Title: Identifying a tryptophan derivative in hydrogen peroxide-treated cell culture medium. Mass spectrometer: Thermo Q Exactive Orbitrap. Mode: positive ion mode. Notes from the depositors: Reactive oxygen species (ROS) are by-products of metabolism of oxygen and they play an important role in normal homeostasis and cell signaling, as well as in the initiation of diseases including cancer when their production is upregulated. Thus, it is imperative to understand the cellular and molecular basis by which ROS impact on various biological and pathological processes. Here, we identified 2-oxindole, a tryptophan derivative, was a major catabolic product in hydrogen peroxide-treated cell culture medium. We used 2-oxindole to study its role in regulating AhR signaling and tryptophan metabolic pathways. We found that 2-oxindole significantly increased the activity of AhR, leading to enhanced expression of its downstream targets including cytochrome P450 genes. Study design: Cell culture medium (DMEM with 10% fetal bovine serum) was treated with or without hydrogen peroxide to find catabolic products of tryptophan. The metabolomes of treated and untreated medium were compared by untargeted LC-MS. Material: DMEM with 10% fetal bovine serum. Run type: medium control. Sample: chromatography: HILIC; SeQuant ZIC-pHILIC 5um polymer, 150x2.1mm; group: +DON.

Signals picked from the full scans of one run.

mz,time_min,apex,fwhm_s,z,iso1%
74.108,13.22,7.5e4,22,-,-
323.010,13.22,4.6e4,19,-,-
104.126,13.24,2.0e5,7,-,-
291.129,13.24,5.7e4,11,-,-
254.938,13.24,5.2e4,68,-,-
293.136,13.24,3.8e4,11,-,-
104.088,13.27,2.6e5,5,-,-
104.127,13.29,3.3e5,7,-,-
102.103,13.29,1.3e5,20,-,-
218.984,13.31,1.4e5,52,-,-
300.983,13.33,4.5e4,39,-,-
212.151,13.36,9.8e4,22,-,-
346.176,13.36,8.0e4,11,-,-
139.050,13.36,6.3e4,30,-,-
441.144,13.36,4.0e4,9,-,-
295.149,13.38,3.9e5,12,1,13
283.018,13.38,1.4e5,15,-,-
105.130,13.38,7.9e4,23,-,-
451.153,13.38,3.6e4,12,-,-
225.015,13.40,1.2e5,12,-,-
127.039,13.40,7.2e4,12,-,-
317.179,13.42,4.2e5,12,1,5
104.165,13.42,2.6e5,11,-,-
243.026,13.42,9.3e4,14,-,-
456.093,13.42,4.6e4,16,-,-
104.089,13.45,2.3e5,6,-,-
278.063,13.45,1.5e5,14,-,-
291.154,13.45,1.2e5,11,-,-
261.036,13.45,1.2e5,14,-,-
98.985,13.45,6.3e4,15,-,-
124.041,13.45,6.2e4,41,-,-
520.252,13.45,5.6e4,11,-,-
104.030,13.45,5.4e4,18,-,-
449.076,13.45,4.8e4,15,1,38
103.979,13.45,4.4e4,21,-,-
104.402,13.45,4.1e4,10,-,-
299.168,13.45,4.0e4,14,-,-
218.153,13.45,3.7e4,163,-,-
207.005,13.45,3.6e4,11,-,-
427.094,13.47,3.6e5,15,-,-
431.101,13.47,2.6e5,15,-,-
458.100,13.47,2.3e5,15,-,-
454.093,13.47,2.3e5,15,-,-
428.098,13.47,1.9e5,14,-,-
429.101,13.47,1.3e5,14,-,-
282.119,13.47,9.6e4,12,-,-
287.136,13.47,7.9e4,10,-,-
452.086,13.47,6.2e4,15,-,-
298.052,13.47,5.1e4,11,-,-
280.112,13.47,4.4e4,10,-,-
476.101,13.47,4.1e4,15,-,-
277.102,13.49,1.7e5,10,1,16
433.107,13.49,1.4e5,12,-,-
212.038,13.49,8.7e4,12,-,-
374.080,13.49,7.4e4,13,-,-
302.059,13.49,3.8e4,12,-,-
182.084,13.49,3.8e4,17,-,-
442.146,13.52,2.0e5,11,1,17
379.096,13.52,9.5e4,12,-,-
294.154,13.52,8.7e4,302,-,-
295.093,13.52,3.8e4,15,-,-
375.090,13.54,1.0e5,12,-,-
370.073,13.54,8.7e4,12,-,-
340.027,13.54,5.9e4,49,-,-
399.143,13.54,4.2e4,27,-,-
166.086,13.54,3.7e4,237,-,-
105.104,13.56,3.1e5,21,1,7
116.107,13.56,4.5e4,25,-,-
194.153,13.58,4.5e4,41,-,-
103.814,13.58,4.3e4,20,-,-
165.126,13.58,3.8e4,48,-,-
164.930,13.63,6.8e4,26,-,-
104.120,13.63,5.3e4,17,-,-
104.091,13.63,4.5e4,21,-,-
240.924,13.63,4.4e4,22,-,-
142.948,13.65,2.2e5,32,-,-
124.041,13.65,7.3e4,16,-,-
300.891,13.65,5.5e4,26,-,-
104.165,13.67,2.4e5,10,1,6
263.086,13.67,1.6e5,13,1,12
128.953,13.67,5.6e4,30,-,-
104.049,13.69,3.0e5,8,1,6
220.925,13.69,9.2e4,28,-,-
268.103,13.69,6.1e4,13,-,-
201.972,13.69,3.9e4,27,-,-
276.920,13.69,3.8e4,30,-,-
217.949,13.73,6.5e4,43,-,-
203.006,13.76,1.4e5,48,-,-
313.125,13.76,9.3e4,17,-,-
104.126,13.76,7.4e4,8,-,-
262.906,13.76,4.9e4,26,-,-
295.114,13.78,3.7e5,17,1,5
293.107,13.78,8.8e4,18,1,24
178.133,13.80,1.3e5,46,-,-
290.097,13.80,5.1e4,21,-,-
198.943,13.82,1.2e5,38,-,-
345.097,13.84,1.6e5,12,-,-
343.090,13.84,4.0e4,13,-,-
104.089,13.93,4.1e4,7,-,-
164.084,13.98,5.1e4,28,-,-
102.092,13.98,3.8e4,20,-,-
212.038,14.00,1.1e5,19,-,-
130.050,14.00,4.1e4,83,-,-
265.111,14.02,2.2e5,42,-,-
212.149,14.02,1.1e5,9,-,-
239.138,14.05,9.5e4,736,1,19
290.145,14.05,5.2e4,13,-,-
616.169,14.10,2.1e5,14,-,-
308.086,14.10,1.2e5,15,-,-
213.095,14.10,5.3e4,11,-,-
122.071,14.10,5.0e4,44,-,-
184.029,14.10,4.7e4,11,-,-
641.160,14.10,3.8e4,14,-,-
308.588,14.12,4.5e5,14,2,63
620.182,14.12,4.3e5,13,-,-
313.097,14.12,3.2e5,15,-,-
307.082,14.12,2.0e5,15,2,48
277.102,14.12,1.6e5,13,1,12
617.172,14.12,1.5e5,13,-,-
645.174,14.12,1.4e5,15,1,13
613.158,14.12,1.0e5,13,-,-
308.080,14.12,8.5e4,13,-,-
721.159,14.12,8.4e4,15,-,-
307.581,14.12,8.3e4,14,-,-
489.133,14.12,7.0e4,13,-,-
643.168,14.12,6.8e4,15,1,30
614.159,14.12,6.8e4,14,-,-
124.041,14.12,5.9e4,36,-,-
640.158,14.12,5.7e4,13,-,-
184.119,14.12,5.5e4,32,-,-
615.166,14.12,5.5e4,14,-,-
719.153,14.12,5.3e4,14,1,31
311.593,14.12,4.9e4,13,-,-
287.136,14.12,4.7e4,13,-,-
172.116,14.17,3.9e4,32,-,-
212.039,14.19,1.2e5,18,1,8
561.154,14.21,1.6e5,12,1,31
566.171,14.24,1.7e5,12,1,9
263.087,14.24,1.3e5,15,1,12
564.164,14.24,8.5e4,12,1,28
283.588,14.26,4.9e5,12,-,-
281.080,14.26,4.4e5,14,2,27
282.585,14.26,2.6e5,11,2,24
249.071,14.26,1.1e5,11,-,-
280.077,14.26,1.1e5,14,2,39
282.083,14.26,8.1e4,11,-,-
278.572,14.26,4.6e4,15,-,-
139.050,14.28,6.5e4,38,-,-
176.961,14.38,3.0e5,21,-,-
164.920,14.38,4.2e4,14,-,-
262.887,14.40,9.2e4,10,-,-
183.965,14.40,4.2e4,14,-,-
124.041,14.42,5.1e4,18,-,-
465.925,14.49,4.0e4,15,-,-
137.983,14.51,2.0e5,19,-,-
363.015,14.51,2.0e5,11,-,-
260.000,14.51,1.7e5,20,1,7
593.003,14.51,1.2e5,11,-,-
478.009,14.51,1.0e5,11,-,-
218.974,14.51,1.0e5,22,-,-
230.995,14.51,9.9e4,11,-,-
235.912,14.51,8.1e4,323,-,-
707.996,14.51,7.9e4,11,1,20
292.941,14.51,7.1e4,19,-,-
366.909,14.51,4.6e4,18,-,-
244.023,14.53,1.3e5,19,-,-
233.914,14.53,9.7e4,323,-,-
202.997,14.53,8.6e4,23,1,9
250.017,14.53,7.4e4,11,-,-
135.024,14.53,5.4e4,9,-,-
276.964,14.53,5.3e4,19,-,-
822.990,14.53,3.7e4,8,1,38
292.981,14.58,7.2e4,11,-,-
310.008,14.60,2.5e5,11,1,4
252.976,14.60,1.4e5,19,-,-
367.970,14.60,5.8e4,18,-,-
176.994,14.60,4.8e4,11,-,-
597.958,14.60,3.8e4,15,-,-
482.964,14.60,3.7e4,15,-,-
104.088,14.62,8.8e4,15,-,-
188.115,14.65,4.0e5,12,2,13
375.223,14.65,4.4e4,13,-,-
257.932,14.67,6.7e4,13,-,-
105.111,14.69,5.2e5,20,1,2
183.965,14.69,4.4e4,48,-,-
142.938,14.71,3.4e5,27,-,-
262.887,14.71,9.2e4,20,-,-
205.154,14.74,8.7e4,19,1,10
224.978,14.74,5.3e4,162,-,-
104.127,14.76,1.2e5,18,-,-
206.151,14.76,6.4e4,21,2,22
240.956,14.76,4.7e4,239,-,-
124.041,14.81,7.0e4,18,-,-
120.066,14.83,2.3e5,45,-,-
260.196,14.83,2.1e5,17,1,13
198.943,14.83,9.5e4,75,-,-
110.072,14.85,1.3e5,89,-,-
106.050,14.87,5.6e4,39,-,-
124.041,14.90,7.5e4,29,-,-
118.079,14.92,1.3e5,79,-,-
153.077,14.92,1.0e5,43,-,-
89.072,14.97,7.5e4,29,-,-
164.920,14.97,7.3e4,235,-,-
164.084,14.97,4.2e4,72,-,-
148.060,14.99,6.3e4,64,-,-
157.080,15.08,3.6e4,87,-,-
73.077,15.24,5.0e4,24,-,-
203.006,15.26,9.6e4,186,-,-
142.948,15.34,1.9e5,147,-,-
218.984,15.36,9.4e4,197,-,-
92.071,15.36,5.6e4,35,-,-
311.091,15.38,3.0e5,14,-,-
309.085,15.38,6.7e4,14,1,28
306.075,15.40,4.9e4,14,-,-
365.678,15.47,1.1e5,20,2,36
220.925,15.47,7.1e4,180,-,-
201.972,15.57,3.7e4,192,-,-
212.040,15.59,4.8e4,51,-,-
255.054,15.61,5.0e4,22,-,-
217.950,15.64,6.4e4,232,-,-
259.061,15.66,4.2e4,20,-,-
124.041,15.68,8.1e4,29,-,-
175.144,15.71,5.7e4,17,-,-
313.107,15.80,2.4e5,12,1,5
598.067,15.80,8.1e4,11,1,19
311.100,15.80,5.2e4,12,1,26
308.090,15.80,4.5e4,11,1,35
273.155,15.82,8.3e4,24,1,11
212.139,15.87,6.4e4,50,-,-
309.165,15.96,5.6e4,52,-,-
124.041,15.98,9.1e4,7,-,-
164.128,16.08,1.1e5,31,-,-
101.116,16.10,7.8e4,44,-,-
164.930,16.12,6.3e4,223,-,-
214.646,16.15,6.4e4,24,2,21
124.041,16.22,9.0e4,15,-,-
83.086,16.22,4.1e4,46,-,-
265.131,16.49,3.7e4,82,-,-
179.128,16.52,2.4e5,21,2,12
166.064,16.52,6.8e4,530,-,-
357.249,16.56,1.5e5,24,-,-
76.076,16.58,2.0e5,24,-,-
298.187,16.58,1.0e5,31,-,-
124.041,16.68,9.4e4,7,-,-
189.159,16.70,4.9e5,20,1,6
130.086,16.82,3.8e4,34,-,-
212.151,16.89,4.7e4,56,-,-
124.041,17.07,8.7e4,11,-,-
139.050,17.10,7.1e4,241,-,-
118.079,17.17,4.4e4,67,-,-
70.066,17.28,1.6e5,29,1,4
136.107,17.28,4.6e4,29,-,-
138.114,17.30,2.8e5,25,-,-
121.088,17.33,1.9e5,28,-,-
100.076,17.33,1.0e5,32,-,-
134.094,17.33,6.5e4,26,-,-
117.102,17.33,5.1e4,25,-,-
133.124,17.40,5.2e4,25,-,-
116.093,17.40,4.1e4,26,-,-
124.041,17.49,9.9e4,26,-,-
122.006,17.67,9.9e4,204,-,-
216.631,17.72,6.5e4,21,1,16
72.081,17.83,8.1e4,222,-,-
144.102,17.88,3.8e5,22,1,5
247.165,17.88,6.6e4,40,-,-
123.594,18.00,2.7e5,25,-,-
124.041,18.16,1.0e5,28,-,-
203.955,18.16,4.3e4,165,-,-
120.972,18.21,6.3e4,169,1,15
255.097,18.23,3.4e5,35,1,9
88.088,18.23,6.1e4,40,-,-
123.055,18.30,2.1e5,40,-,-
202.921,18.30,5.3e4,165,-,-
128.954,18.32,3.6e5,178,-,-
186.944,18.37,4.6e4,158,-,-
250.050,18.39,8.5e4,109,1,7
162.929,18.39,6.5e4,167,-,-
193.094,18.39,3.9e4,58,-,-
96.958,18.46,7.2e4,174,-,-
116.002,18.51,5.3e4,225,-,-
137.103,18.55,1.3e5,6,-,-
139.050,18.62,5.8e4,6,-,-
147.080,18.69,1.4e5,8,-,-
406.188,18.74,8.9e4,50,-,-
130.113,18.81,1.1e5,23,-,-
212.150,18.81,9.4e4,23,-,-
147.015,18.83,1.0e5,15,-,-
147.209,18.83,8.6e4,13,-,-
235.080,18.83,3.7e4,171,-,-
147.144,18.85,1.9e5,17,-,-
226.086,18.85,1.2e5,28,-,-
130.059,18.85,1.1e5,13,-,-
212.038,18.85,9.0e4,27,-,-
209.074,18.88,7.6e4,32,1,16
231.068,18.88,5.3e4,32,-,-
266.078,18.88,5.0e4,28,-,-
267.061,18.88,4.1e4,32,-,-
170.098,18.88,3.7e4,11,-,-
191.076,18.90,3.1e5,28,1,6
199.116,18.90,1.6e5,23,-,-
267.112,18.90,9.4e4,27,-,-
155.092,18.90,9.2e4,21,-,-
155.162,18.90,8.6e4,13,-,-
212.040,18.90,8.4e4,45,-,-
112.076,18.90,4.6e4,28,-,-
129.102,18.92,3.9e5,24,1,5
177.109,18.92,3.1e5,25,-,-
366.214,18.92,2.2e5,24,-,-
148.110,18.92,1.3e5,25,-,-
124.041,18.92,1.0e5,15,-,-
154.130,18.92,8.8e4,21,-,-
136.100,18.92,7.2e4,23,-,-
293.217,18.92,6.0e4,13,-,-
251.134,18.92,5.7e4,27,-,-
225.051,18.92,5.3e4,31,-,-
600.283,18.92,4.3e4,31,-,-
315.187,18.92,4.0e4,20,-,-
301.231,18.92,3.8e4,16,-,-
210.108,18.94,8.3e4,28,-,-
147.080,18.96,3.1e5,13,-,-
199.090,18.96,8.7e4,25,-,-
214.098,18.96,4.8e4,32,-,-
154.123,18.99,3.3e5,23,-,-
331.164,18.99,4.1e4,21,-,-
102.092,19.03,1.0e5,43,-,-
139.050,19.03,5.7e4,28,-,-
147.209,19.12,3.8e4,8,-,-
147.015,19.12,3.7e4,13,-,-
99.092,19.14,7.8e4,24,-,-
128.071,19.16,9.4e4,30,-,-
124.041,19.25,1.0e5,34,-,-
139.050,19.39,6.3e4,70,-,-
175.160,19.51,1.1e5,7,-,-
128.954,19.56,3.7e5,41,-,-
124.041,19.60,9.4e4,20,-,-
164.981,19.71,4.7e4,550,-,-
175.159,19.74,3.0e5,8,-,-
186.133,19.74,6.1e4,8,-,-
175.076,19.80,3.9e5,13,-,-
185.172,19.80,2.9e5,9,-,-
185.080,19.80,2.6e5,13,-,-
165.067,19.80,5.9e4,516,-,-
212.149,19.80,5.4e4,26,-,-
175.160,19.82,4.3e5,21,-,-
186.133,19.82,9.0e4,5,-,-
158.092,19.87,1.9e5,30,-,-
182.023,19.87,4.6e4,300,-,-
174.992,19.89,1.8e5,6,-,-
175.244,19.89,1.4e5,6,-,-
184.989,19.89,1.3e5,8,-,-
185.263,19.89,9.6e4,21,-,-
197.100,19.91,3.9e5,25,1,7
184.130,19.93,5.2e5,34,-,-
185.173,19.93,4.3e5,9,-,-
219.108,19.93,3.4e5,25,1,7
207.109,19.93,2.9e5,26,-,-
122.085,19.93,1.6e5,28,-,-
254.092,19.93,7.9e4,26,-,-
238.114,19.93,6.9e4,26,-,-
212.150,19.93,6.2e4,39,-,-
359.238,19.93,5.6e4,18,-,-
237.080,19.93,4.2e4,28,-,-
166.046,19.93,3.9e4,383,-,-
185.080,19.95,2.5e5,14,-,-
396.214,19.95,1.0e5,24,-,-
219.082,19.95,9.8e4,28,-,-
229.090,19.95,8.3e4,26,-,-
116.071,19.98,2.7e5,44,-,-
264.100,19.98,6.2e4,25,-,-
247.088,19.98,3.9e4,26,-,-
175.077,20.00,5.2e5,25,1,7
130.097,20.00,3.5e5,34,-,-
229.116,20.00,2.4e5,26,-,-
386.206,20.00,1.3e5,25,-,-
127.098,20.00,1.2e5,30,-,-
248.122,20.00,5.5e4,26,-,-
175.161,20.02,4.8e5,13,-,-
138.105,20.02,2.1e5,17,-,-
177.123,20.02,1.5e5,30,-,-
136.103,20.02,9.2e4,30,-,-
167.103,20.04,1.2e5,31,-,-
419.315,20.04,5.9e4,682,-,-
172.152,20.04,3.6e4,80,-,-
185.081,20.06,4.4e5,22,-,-
70.066,20.06,6.4e4,30,-,-
175.160,20.09,4.2e5,16,-,-
180.044,20.09,1.5e5,205,-,-
112.087,20.09,7.9e4,130,-,-
186.133,20.11,9.2e4,13,-,-
212.038,20.11,6.6e4,14,-,-
138.105,20.13,2.1e5,8,-,-
163.133,20.13,1.4e5,752,-,-
217.950,20.15,3.9e4,208,-,-
224.978,20.17,4.0e4,226,-,-
197.008,20.19,5.0e4,244,-,-
124.041,20.24,1.1e5,44,-,-
185.173,20.28,2.0e5,16,-,-
185.081,20.28,1.9e5,19,-,-
240.956,20.33,4.3e4,249,-,-
175.077,20.37,1.5e5,18,-,-
